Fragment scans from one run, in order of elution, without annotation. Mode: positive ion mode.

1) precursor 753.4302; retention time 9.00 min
94.0657  2488 | 122.0923  433 | 155.1137  403 | 158.9671  483 | 271.1600  544 | 311.9212  423 | 348.8126  574 | 372.4391  423 | 389.2657  413 | 433.2586  493 | 445.2549  453 | 453.6854  493 | 457.2874  594 | 467.2921  423 | 495.2846  413 | 496.2542  715 | 518.9534  403 | 528.3856  453 | 626.3188  433 | 668.7698  453 | 671.4282  504 | 685.4307  10000 | 685.8052  453 | 686.4344  3252 | 686.5374  413 | 687.4364  1047 | 688.4438  836 | 695.3848  645 | 697.9400  413 | 705.4633  483 | 709.3749  433 | 711.4495  413 | 749.5327  413 | 750.5132  795 | 751.3902  473 | 751.6303  463

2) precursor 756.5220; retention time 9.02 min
74.9322  872 | 94.0656  7280 | 95.0720  1079 | 95.0875  1121 | 97.0794  892 | 129.9899  955 | 198.9926  1141 | 226.9527  1930 | 265.9574  975 | 273.2052  996 | 305.1389  913 | 313.1845  1432 | 372.2235  851 | 424.2371  913 | 439.1958  1287 | 441.2276  975 | 445.8593  975 | 495.2010  996 | 495.2734  1141 | 499.3285  1121 | 551.3185  1100 | 554.8776  1183 | 557.5155  1038 | 558.8462  1121 | 608.4031  913 | 647.4097  1100 | 685.4314  10000 | 686.4354  9937 | 687.4486  2781 | 688.4434  1785 | 700.1070  913 | 753.4637  872 | 754.7645  892 | 754.8083  1017 | 756.5208  872

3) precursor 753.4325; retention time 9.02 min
90.9796  743 | 93.9613  488 | 94.0663  3845 | 161.0160  627 | 167.1085  546 | 235.1641  523 | 243.9430  511 | 271.2284  523 | 329.1873  523 | 359.9167  546 | 374.1536  651 | 379.7605  604 | 428.2186  558 | 445.2857  604 | 545.3827  639 | 579.4763  592 | 608.3973  836 | 648.2990  523 | 656.4069  488 | 663.4421  767 | 684.4758  476 | 685.4320  10000 | 685.5289  476 | 686.4337  4819 | 687.4365  1278 | 688.4172  848 | 689.4556  476 | 692.4134  511 | 692.4500  534 | 692.8796  558 | 705.4547  476 | 732.4482  569 | 732.5236  755 | 735.4461  499 | 750.1731  685 | 750.4729  778

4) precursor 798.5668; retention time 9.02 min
83.8705  468 | 107.0103  424 | 115.9329  450 | 121.0848  459 | 134.0957  1147 | 135.0970  688 | 136.0750  468 | 136.1126  10000 | 137.1122  1359 | 138.0912  486 | 307.1010  450 | 394.8910  521 | 408.7301  468 | 460.7364  512 | 466.3196  424 | 473.9796  468 | 496.2624  459 | 511.8003  415 | 663.4451  653 | 685.4377  865 | 768.1430  503 | 795.5437  865 | 796.5671  459 | 798.5632  724

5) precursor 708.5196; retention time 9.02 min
117.0930  2209 | 145.1027  1498 | 207.1462  2059 | 262.8990  2135 | 307.1063  1648 | 313.1805  1835 | 327.0891  1610 | 328.0869  2847 | 380.2416  1798 | 380.3541  1610 | 383.1379  4346 | 419.2261  1573 | 439.2048  8389 | 440.1966  2173 | 441.2108  1760 | 495.2667  10000 | 525.8535  1573 | 549.5972  1722 | 551.3223  6328 | 552.3312  3333 | 553.3293  3296 | 591.2108  1798 | 607.3875  5020 | 608.3863  2734 | 609.3599  1648 | 621.8879  1760 | 622.3843  1722 | 645.0699  1686 | 647.4226  2059 | 657.4527  1648 | 663.4537  4683 | 687.4458  2546 | 687.4791  2810 | 691.4135  3147 | 706.3243  1760 | 706.4745  1610

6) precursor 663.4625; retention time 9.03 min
147.1178  511 | 251.0471  1111 | 307.1083  658 | 327.0772  4016 | 328.0826  1080 | 383.1409  9092 | 384.1435  1637 | 385.1435  411 | 439.2018  9033 | 440.2060  3174 | 441.2050  521 | 495.2661  10000 | 496.2691  2844 | 497.2723  675 | 551.3273  3931 | 552.3306  2098 | 607.3900  1257 | 608.3892  781

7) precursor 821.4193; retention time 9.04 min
89.9820  840 | 90.9759  577 | 120.0862  656 | 132.0632  630 | 132.9934  604 | 145.0885  617 | 156.0770  551 | 156.1068  630 | 157.0831  1456 | 158.0942  6758 | 159.1053  591 | 161.0475  670 | 161.1080  3057 | 162.1271  1746 | 163.1217  984 | 164.1450  1654 | 219.1605  577 | 230.8716  630 | 265.9675  656 | 290.8954  709 | 313.1826  1181 | 348.6750  525 | 371.2417  722 | 553.3638  761 | 554.3721  577 | 684.9454  604 | 685.4293  10000 | 685.5043  735 | 686.4305  5117 | 687.4326  1876 | 687.6201  538 | 688.4382  1339 | 737.9536  748 | 759.4971  840 | 792.8699  643 | 818.2437  630

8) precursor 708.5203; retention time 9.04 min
233.1757  3416 | 251.0493  1810 | 265.8961  1810 | 327.0728  2058 | 363.1565  2181 | 383.1420  6294 | 383.2129  2305 | 384.1423  2017 | 409.2498  1852 | 420.2175  1852 | 439.2069  10000 | 455.3699  1893 | 470.0065  2263 | 483.9547  1893 | 495.2627  9136 | 496.2739  4155 | 551.3306  9751 | 552.3602  3127 | 607.3820  7817 | 608.3857  4568 | 609.3940  2881 | 648.2846  2305 | 657.7802  2222 | 662.4539  1975 | 664.4446  2305 | 665.4745  2593 | 666.7999  2676 | 675.3998  1852 | 683.4200  2058 | 683.7896  2098 | 687.4888  4651 | 688.4846  1934 | 688.4981  2346 | 705.4684  2510 | 705.5115  4651 | 706.8119  2058

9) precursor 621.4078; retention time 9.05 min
122.0989  1569 | 137.1056  1699 | 158.0950  1993 | 170.9278  1405 | 189.1098  980 | 205.0407  1503 | 226.9570  1666 | 285.1298  1340 | 313.1770  2517 | 314.1784  1046 | 360.0644  948 | 372.2432  1635 | 408.2318  1503 | 422.2149  1177 | 437.2322  1503 | 445.7758  1209 | 482.2530  1307 | 487.3056  1013 | 493.3079  1274 | 511.2878  980 | 550.2933  1405 | 552.3963  1274 | 553.3831  2255 | 554.3627  948 | 562.3624  1209 | 564.3701  1046 | 570.3433  1111 | 577.3135  1046 | 579.3189  1078 | 585.8569  1438 | 597.4366  1209 | 618.2658  1372 | 618.4143  1111 | 618.4935  1438 | 619.4097  4216 | 621.4078  10000

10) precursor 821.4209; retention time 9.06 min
49.0438  603 | 93.1260  551 | 107.0887  603 | 130.0650  1140 | 132.0815  564 | 142.0931  603 | 146.0851  590 | 147.0812  616 | 156.1451  603 | 157.1255  603 | 157.1813  564 | 158.0961  6382 | 158.1551  603 | 159.0994  1022 | 161.1078  4456 | 162.1288  3354 | 163.1211  1337 | 164.1431  1061 | 247.8288  577 | 256.2363  603 | 261.9257  616 | 288.1962  642 | 309.0246  551 | 438.7901  629 | 453.3082  656 | 495.2372  682 | 621.4074  564 | 685.4307  10000 | 686.2430  656 | 686.3630  839 | 686.4386  8232 | 687.4339  1271 | 766.0438  577 | 775.5201  577 | 785.5009  668 | 818.8531  642

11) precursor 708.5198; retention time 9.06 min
82.9980  1832 | 147.1165  1680 | 198.8329  1755 | 276.8727  2023 | 301.6967  1870 | 307.1119  1680 | 328.0804  1680 | 347.1456  1794 | 383.1468  5269 | 384.1556  2213 | 438.3399  1794 | 439.2034  9272 | 440.2069  2520 | 455.7990  2023 | 474.3399  1680 | 495.0113  1832 | 495.2679  8091 | 496.2699  6147 | 496.8285  2100 | 551.2416  1870 | 551.3272  9692 | 552.3308  2443 | 592.2332  2175 | 607.3898  10000 | 608.3975  2900 | 609.3862  1680 | 609.7243  1718 | 639.3764  1755 | 649.9225  1680 | 663.4503  5269 | 669.4678  2671 | 687.4717  3206 | 688.4749  2290 | 692.4143  1908 | 705.8228  1908 | 706.3676  1908

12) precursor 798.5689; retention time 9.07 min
48.9588  869 | 61.9555  607 | 67.9120  814 | 69.9344  579 | 93.0704  565 | 117.8589  704 | 133.0761  1089 | 134.0986  2041 | 136.0251  745 | 136.1127  10000 | 137.1076  3489 | 138.0972  1089 | 138.1074  607 | 138.1152  552 | 226.9491  593 | 276.8727  648 | 431.2682  552 | 470.2784  648 | 551.3344  952 | 596.8093  676 | 607.4047  938 | 685.4203  938 | 685.4525  565 | 686.4264  607 | 697.4196  552 | 795.5454  1890 | 796.5280  745 | 797.0562  924

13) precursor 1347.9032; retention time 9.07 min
685.4338  10000 | 686.4382  4810 | 687.4388  1113 | 688.4452  474

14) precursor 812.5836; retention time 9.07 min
106.8849  721 | 113.0687  721 | 113.8828  961 | 121.0828  776 | 129.9880  776 | 134.8775  869 | 135.1039  850 | 147.0932  3364 | 148.0783  703 | 148.1100  3179 | 149.1149  776 | 150.0885  1423 | 150.1284  10000 | 151.0312  887 | 151.0825  814 | 151.1288  1664 | 152.1309  998 | 154.0956  1700 | 226.9481  739 | 231.1681  924 | 265.9740  758 | 270.9732  869 | 381.2440  776 | 402.0945  832 | 434.8799  776 | 487.3012  1035 | 489.9761  832 | 551.3070  906 | 599.2332  814 | 664.4533  961 | 685.4362  2866 | 700.9666  739 | 725.3778  739 | 740.5944  943 | 809.0413  832 | 809.0809  1165

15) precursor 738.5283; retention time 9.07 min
128.9958  4049 | 133.0830  4935 | 158.9646  4176 | 198.9564  5441 | 226.9511  6710 | 249.1308  4555 | 265.9662  4555 | 328.0873  6963 | 329.1697  5188 | 329.8056  5441 | 360.0871  4682 | 360.1928  5568 | 360.8466  5441 | 403.7245  5441 | 404.2205  4682 | 409.7856  4809 | 420.8216  4302 | 433.6895  4302 | 495.2613  10000 | 498.2846  5821 | 501.7159  4682 | 551.3395  4555 | 601.3495  4049 | 608.4012  5568 | 611.9181  6710 | 666.4564  4049 | 676.4296  4809 | 691.7651  4682 | 696.3688  4302 | 699.4709  6963 | 717.1411  6201 | 734.4651  5062 | 735.4720  7216 | 736.1651  4176 | 736.4724  9111 | 736.6782  5062

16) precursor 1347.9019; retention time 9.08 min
685.4331  10000 | 686.4368  4399 | 687.4390  1199

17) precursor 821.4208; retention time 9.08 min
65.0576  469 | 118.9178  414 | 134.1020  460 | 143.0745  414 | 146.0922  423 | 147.1068  524 | 151.9767  497 | 154.0980  460 | 155.0567  543 | 155.1112  442 | 155.1285  423 | 155.1533  488 | 156.8611  405 | 158.0974  5034 | 158.1500  865 | 159.0990  635 | 161.1092  3918 | 162.1279  1215 | 162.9997  451 | 163.1241  994 | 164.1472  414 | 188.1093  432 | 249.9230  469 | 345.1866  469 | 466.7930  432 | 589.4753  469 | 634.4538  488 | 685.4320  10000 | 685.8414  405 | 686.4357  5898 | 687.4374  2603 | 818.5168  460

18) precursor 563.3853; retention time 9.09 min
103.0354  2714 | 133.1013  5000 | 139.0678  5999 | 157.9398  6430 | 158.9652  4430 | 164.9315  2142 | 182.8994  4572 | 184.8858  4430 | 212.7727  6572 | 215.1308  4572 | 218.1598  5570 | 226.9482  5142 | 327.3342  5000 | 368.8105  4572 | 419.9890  5428 | 474.3354  5428 | 479.2113  5428 | 487.4724  4001 | 521.3635  2714 | 525.3748  3856 | 542.9087  5715 | 547.1974  6430 | 557.0368  1572 | 558.6633  1572 | 561.3295  4430 | 561.3887  10000

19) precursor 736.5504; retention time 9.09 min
149.8813  2866 | 190.0442  3845 | 226.9540  2517 | 227.9505  2727 | 245.1789  2798 | 260.0928  2798 | 383.1372  5103 | 409.2739  3008 | 423.1641  3076 | 439.1898  2866 | 440.1918  4336 | 441.2029  3076 | 445.8681  2656 | 447.3065  3845 | 466.2342  2517 | 488.9940  3567 | 495.2703  10000 | 505.3510  2866 | 546.6854  3008 | 552.3774  2937 | 583.8929  2588 | 607.3925  3218 | 607.6813  2937 | 647.4199  5244 | 647.4739  2798 | 648.4199  6504 | 662.4570  3076 | 664.4318  3218 | 685.4151  3496 | 686.9260  2798 | 692.4141  5806 | 692.8997  5176 | 716.9649  2588 | 721.3817  4197 | 723.3926  2866 | 733.5195  2588

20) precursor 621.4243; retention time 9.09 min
158.9695  2355 | 194.9955  1506 | 195.9778  1235 | 200.9573  1235 | 221.9774  1621 | 226.9480  1312 | 228.1489  1583 | 240.9558  1621 | 258.0266  2046 | 273.1726  1428 | 313.1878  1776 | 440.8727  1621 | 481.9601  1235 | 491.2764  1660 | 499.6537  1312 | 505.3376  1158 | 512.2962  1776 | 527.3657  1158 | 539.3484  1197 | 547.3278  1390 | 550.1671  1120 | 551.3348  1428 | 553.3929  2278 | 576.2808  1274 | 618.4290  1197 | 618.8992  1506 | 619.4078  2124 | 619.4254  1158 | 619.4421  1467 | 619.8651  1428 | 621.4153  10000

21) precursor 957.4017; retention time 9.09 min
128.9505  1639 | 158.9639  6255 | 160.9707  1538 | 163.0988  2040 | 184.8864  4382 | 226.9525  10000 | 234.1430  1472 | 236.9778  1371 | 252.8766  1705 | 264.9330  1805 | 265.9684  1438 | 290.2936  1940 | 291.1766  1973 | 291.2892  1907 | 294.1696  1873 | 295.1462  1438 | 295.1875  2507 | 296.1254  2542 | 296.2187  1438 | 296.8763  1572 | 297.1610  1505 | 298.2014  1438 | 298.2324  1371 | 299.2122  2441 | 300.2022  1805 | 301.2060  1438 | 538.1935  1338 | 613.8937  1472 | 618.4388  1338 | 663.7145  1338 | 685.4351  5552 | 686.4357  2576 | 686.4474  4348 | 687.4374  3145 | 908.4825  1472 | 953.3304  1472

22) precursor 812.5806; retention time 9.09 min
98.9098  817 | 114.9621  801 | 132.9773  850 | 136.1100  721 | 147.0933  1315 | 148.0956  1426 | 148.1133  3413 | 149.0710  721 | 149.1102  978 | 150.0867  705 | 150.1285  10000 | 151.0972  721 | 151.1289  3237 | 152.1080  705 | 153.1345  689 | 154.0962  705 | 158.9645  721 | 226.9510  689 | 265.9569  914 | 271.1172  833 | 383.1310  801 | 400.2567  1042 | 403.8883  689 | 422.0962  833 | 480.7462  833 | 483.2980  897 | 554.3690  1025 | 596.8675  689 | 607.3953  865 | 685.4235  1891 | 686.4384  753 | 735.2579  897 | 757.4907  705 | 788.1692  769 | 809.5233  705 | 811.0122  801

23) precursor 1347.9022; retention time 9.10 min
685.4344  10000 | 686.4377  3997 | 687.4391  1071

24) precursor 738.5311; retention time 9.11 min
139.0740  6325 | 150.1227  5060 | 173.1153  5566 | 197.9779  4683 | 226.9481  5442 | 288.2030  4807 | 409.2676  5695 | 409.7654  5060 | 432.1449  6454 | 439.1962  4177 | 446.8396  5189 | 448.2838  4301 | 476.3316  5948 | 480.2424  5442 | 495.2694  8602 | 496.2621  4683 | 496.2936  4936 | 531.8591  4683 | 551.3107  4936 | 552.3356  5819 | 583.1816  4301 | 604.6533  5695 | 607.3895  5819 | 608.4080  7084 | 647.4008  4177 | 668.8573  5566 | 680.7432  4177 | 682.5567  4807 | 685.4769  5313 | 691.4458  5566 | 706.9443  6201 | 723.3745  4554 | 724.3437  4177 | 734.0607  4177 | 735.4761  10000 | 736.4172  5566

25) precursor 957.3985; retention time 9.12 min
78.9189  3503 | 90.9798  3440 | 156.1217  2993 | 158.9626  8599 | 184.8845  3630 | 218.9131  3120 | 222.1880  3057 | 226.9491  10000 | 227.1190  3313 | 227.9566  3440 | 251.1107  2803 | 251.2778  2612 | 252.8700  4204 | 265.9708  3313 | 290.1084  2676 | 290.2804  2803 | 292.1939  2739 | 292.2378  2803 | 294.2486  2866 | 295.1025  2930 | 296.2047  2803 | 299.1406  3250 | 299.2192  6753 | 299.2645  3376 | 300.1500  2612 | 300.2155  2866 | 447.8836  2739 | 538.8218  2993 | 628.3577  2866 | 666.3118  2803 | 683.7480  2676 | 685.4402  7324 | 686.4244  4714 | 686.4436  4905 | 697.7245  2866 | 888.1004  2930

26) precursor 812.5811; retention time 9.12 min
101.0631  2413 | 102.9425  2338 | 129.0501  2490 | 130.8538  1571 | 145.1460  2107 | 147.0658  1609 | 147.0953  7930 | 147.1503  1763 | 148.0877  1801 | 148.1130  8774 | 148.1321  1494 | 149.0443  2299 | 149.1075  2222 | 150.0936  1532 | 150.1274  10000 | 152.1044  1532 | 152.1216  1532 | 152.1441  1801 | 154.1057  2261 | 154.1263  1724 | 155.1559  1877 | 200.9574  1763 | 222.9957  1648 | 242.9186  1648 | 265.9610  3064 | 451.8643  1648 | 481.3008  1686 | 607.3808  1571 | 610.2504  1609 | 649.4507  1686 | 666.1166  1992 | 667.7717  1532 | 668.3375  1571 | 685.4408  3447 | 686.4352  1571 | 771.3744  1992

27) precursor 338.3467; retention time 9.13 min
97.1109  7144 | 121.1025  6250 | 135.1227  8394 | 146.0779  8569 | 149.1123  6963 | 163.1497  6963 | 182.0982  10000 | 185.1241  9287 | 188.8635  7681 | 196.1199  6069 | 218.8718  6069 | 226.1602  5713 | 246.9722  2500 | 256.8484  5894 | 262.1222  9644 | 278.0861  5894 | 306.0856  7319 | 308.1190  4822 | 321.1095  8931 | 324.9369  2856

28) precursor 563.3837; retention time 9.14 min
143.0293  4058 | 158.9689  7248 | 176.1081  4927 | 184.8913  5073 | 189.0249  4202 | 199.0518  4781 | 226.9511  10000 | 241.0053  5653 | 301.2233  2898 | 307.8606  5653 | 356.0981  4349 | 369.1929  4639 | 523.3937  5073 | 524.3901  3188 | 532.3457  3912 | 541.2407  5073 | 560.1509  4058 | 560.3959  4493 | 560.5043  3912 | 560.8907  5219 | 561.3433  3188 | 561.3991  5942

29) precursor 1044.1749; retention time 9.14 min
158.9632  1609 | 218.0276  1469 | 226.9497  2098 | 265.9545  1643 | 294.9420  1643 | 306.2493  1609 | 310.7798  1469 | 311.2958  1678 | 376.2320  2798 | 380.1877  1643 | 381.2129  1783 | 383.2980  3882 | 384.2539  1643 | 384.3319  1469 | 385.2973  4966 | 430.8673  1958 | 605.3876  1714 | 647.4155  5698 | 648.2745  2483 | 648.4252  1853 | 661.9520  1538 | 691.4086  10000 | 691.5911  1643 | 691.9179  6924 | 692.4165  8286 | 692.9167  5000 | 693.1490  1609 | 693.4170  5771 | 693.9000  3181 | 701.4122  1609 | 703.2712  1609 | 721.3904  3181 | 722.3869  1714 | 724.3918  1818 | 796.7864  1538 | 842.5723  1504

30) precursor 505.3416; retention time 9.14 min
158.9595  2249 | 163.1472  1598 | 187.0762  2900 | 224.9944  3550 | 228.1069  3254 | 229.0788  1893 | 245.2319  2130 | 285.0625  2367 | 290.1660  2072 | 336.0589  947 | 339.3543  2722 | 355.1453  1953 | 426.1377  1006 | 453.2191  1479 | 465.3065  2072 | 496.4426  1835 | 502.4026  1183 | 503.1121  769 | 503.3666  1538 | 503.5229  1301 | 505.3390  10000

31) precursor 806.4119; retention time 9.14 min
100.1149  1702 | 140.1472  1632 | 144.0236  1805 | 147.0934  4653 | 148.1127  2847 | 166.1273  1909 | 237.9777  1841 | 295.2258  1736 | 420.0910  2153 | 467.7913  1771 | 520.9638  1736 | 521.0637  1805 | 552.1905  5522 | 553.1965  1736 | 571.0850  2048 | 592.2289  3298 | 594.2115  3403 | 609.2449  1979 | 610.2410  1632 | 624.2186  1632 | 647.2798  3682 | 648.2926  5103 | 649.2833  3438 | 663.3254  1666 | 664.3148  10000 | 665.3140  4443 | 666.3007  3125 | 666.3195  2881 | 667.3065  1666 | 685.4319  1909 | 697.3067  2500 | 765.3587  4202 | 766.3522  3333 | 766.3922  2327 | 767.3633  3057 | 802.4502  1771

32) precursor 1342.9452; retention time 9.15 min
551.3256  537 | 607.3902  693 | 663.4500  1241 | 664.4600  506 | 685.4355  10000 | 686.4383  2795 | 687.4418  401

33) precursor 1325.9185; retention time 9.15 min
152.0601  432 | 285.7685  452 | 292.9525  482 | 295.8004  432 | 307.9163  452 | 308.9054  553 | 310.8885  493 | 381.2788  422 | 389.0085  503 | 401.8070  422 | 439.2028  1880 | 439.2619  472 | 440.2117  1005 | 441.2024  522 | 444.8683  462 | 475.2894  432 | 481.0123  462 | 494.1081  422 | 495.2647  8530 | 495.3133  1136 | 495.7552  442 | 496.2675  2322 | 497.2697  844 | 526.8721  493 | 551.3247  9849 | 552.3307  3931 | 553.3268  975 | 607.3914  8271 | 608.3920  2964 | 609.3965  1317 | 661.7059  472 | 663.4504  10000 | 664.4512  3748 | 665.4635  1869 | 685.4325  844 | 1050.7207  482

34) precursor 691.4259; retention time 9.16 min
137.0962  1207 | 139.1452  1155 | 140.1095  1181 | 180.1054  1287 | 226.9539  1076 | 232.0979  1129 | 307.1100  1024 | 307.1763  1076 | 320.8597  1312 | 327.0713  814 | 360.7065  1181 | 368.9327  787 | 439.2041  1627 | 440.2084  1076 | 467.7308  1287 | 495.2655  3911 | 496.2738  1287 | 499.2889  971 | 507.2632  997 | 520.8909  1365 | 532.0195  1207 | 546.6993  1312 | 551.3240  1050 | 553.3881  1155 | 563.4434  814 | 575.8795  840 | 615.8825  840 | 621.4368  1102 | 684.6117  1129 | 685.4087  945 | 686.4075  1155 | 687.2806  945 | 687.4410  6743 | 687.5780  840 | 688.4410  10000 | 689.4520  2888

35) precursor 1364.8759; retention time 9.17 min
144.1765  526 | 200.9488  456 | 224.0608  491 | 226.9523  573 | 313.1701  491 | 479.5729  456 | 495.2504  677 | 498.9198  491 | 500.9446  456 | 517.6753  444 | 528.3441  514 | 551.3398  1110 | 552.3025  537 | 590.3889  573 | 607.3806  1133 | 607.3983  724 | 638.6063  456 | 644.3376  467 | 645.3795  502 | 646.2538  573 | 663.0787  608 | 663.4368  1157 | 665.4332  444 | 685.4357  1063 | 699.6870  444 | 701.4024  10000 | 701.6883  456 | 702.4099  4602 | 703.4198  1659 | 703.5558  444 | 704.3810  491 | 704.4218  444 | 708.5128  444 | 712.8048  596 | 772.7454  491 | 944.1898  456

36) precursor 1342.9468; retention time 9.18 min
551.3273  663 | 607.3909  652 | 663.4517  1119 | 664.4566  497 | 685.4359  10000 | 686.4370  2864

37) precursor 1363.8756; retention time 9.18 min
129.9900  556 | 158.9695  441 | 175.1454  504 | 226.9509  619 | 258.8842  451 | 345.2273  483 | 368.7647  420 | 464.2038  472 | 491.4133  567 | 551.3205  441 | 559.7506  462 | 608.4176  409 | 649.6230  441 | 663.4559  693 | 701.4085  10000 | 701.5655  420 | 702.4116  6318 | 702.4805  504 | 703.4105  2329 | 703.4798  441 | 704.3901  430 | 706.8965  504 | 789.9752  525 | 876.6420  462 | 979.4707  420

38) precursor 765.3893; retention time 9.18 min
98.0664  2610 | 102.0659  3479 | 102.1283  3623 | 108.0825  6230 | 109.0813  2610 | 160.9455  2537 | 299.2025  3188 | 364.7587  3333 | 423.9465  2754 | 434.2574  2971 | 445.2002  3333 | 496.3051  3623 | 552.1925  3623 | 554.1697  2610 | 570.2101  2610 | 582.5953  3767 | 591.3567  2827 | 607.2285  3262 | 607.3871  5508 | 634.2433  3044 | 634.3085  3044 | 642.4196  2754 | 650.2827  2827 | 651.3102  2681 | 663.4429  2610 | 664.3380  3406 | 664.4686  2610 | 685.4297  10000 | 686.4569  3262 | 691.4037  2898 | 697.3090  3115 | 725.3693  3188 | 729.0004  3044 | 747.4127  3550 | 762.3904  2971 | 763.5173  3115

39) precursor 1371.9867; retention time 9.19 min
162.1116  1025 | 226.9570  1871 | 363.2702  1051 | 374.8666  1000 | 401.9428  1077 | 433.8428  1000 | 444.8727  1154 | 495.2612  1846 | 551.3226  5024 | 552.3295  3333 | 553.3041  974 | 553.3369  1692 | 572.7032  1538 | 577.0839  1077 | 602.7949  1256 | 606.8673  948 | 607.3854  6104 | 607.5048  1025 | 608.2016  1077 | 659.1948  1230 | 662.9611  1154 | 663.4462  10000 | 664.4448  3257 | 664.5558  948 | 664.7200  1051 | 665.4430  974 | 685.4224  1128 | 701.4268  1077 | 702.3214  1256 | 704.4539  1077 | 706.4045  1051 | 708.4976  2820 | 709.5119  1769 | 709.5217  1461 | 749.8306  1154 | 1074.6879  1102

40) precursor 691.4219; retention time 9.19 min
207.0319  730 | 233.1513  929 | 250.9025  775 | 268.8249  818 | 277.2238  840 | 278.8399  775 | 298.8721  752 | 313.2020  775 | 359.2038  885 | 363.1830  1017 | 383.1440  1571 | 439.1953  1748 | 440.2049  885 | 452.2155  775 | 473.7851  752 | 477.0963  907 | 478.6974  752 | 482.2617  885 | 495.2667  2522 | 496.2681  885 | 502.6658  775 | 526.7444  974 | 551.3212  1239 | 552.3354  952 | 552.3682  885 | 556.8350  797 | 602.9855  907 | 607.2253  863 | 607.3951  1504 | 622.8270  929 | 649.9275  730 | 682.7593  730 | 687.4377  5068 | 688.4440  10000 | 689.4446  2478 | 689.5155  1017

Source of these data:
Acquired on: maXis
Study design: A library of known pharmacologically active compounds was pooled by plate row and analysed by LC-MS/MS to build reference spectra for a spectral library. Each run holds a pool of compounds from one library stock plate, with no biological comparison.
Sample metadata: extract: methanol; dose: 10 µM; run type: standard
Data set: NIH Pharmacologically Active Library
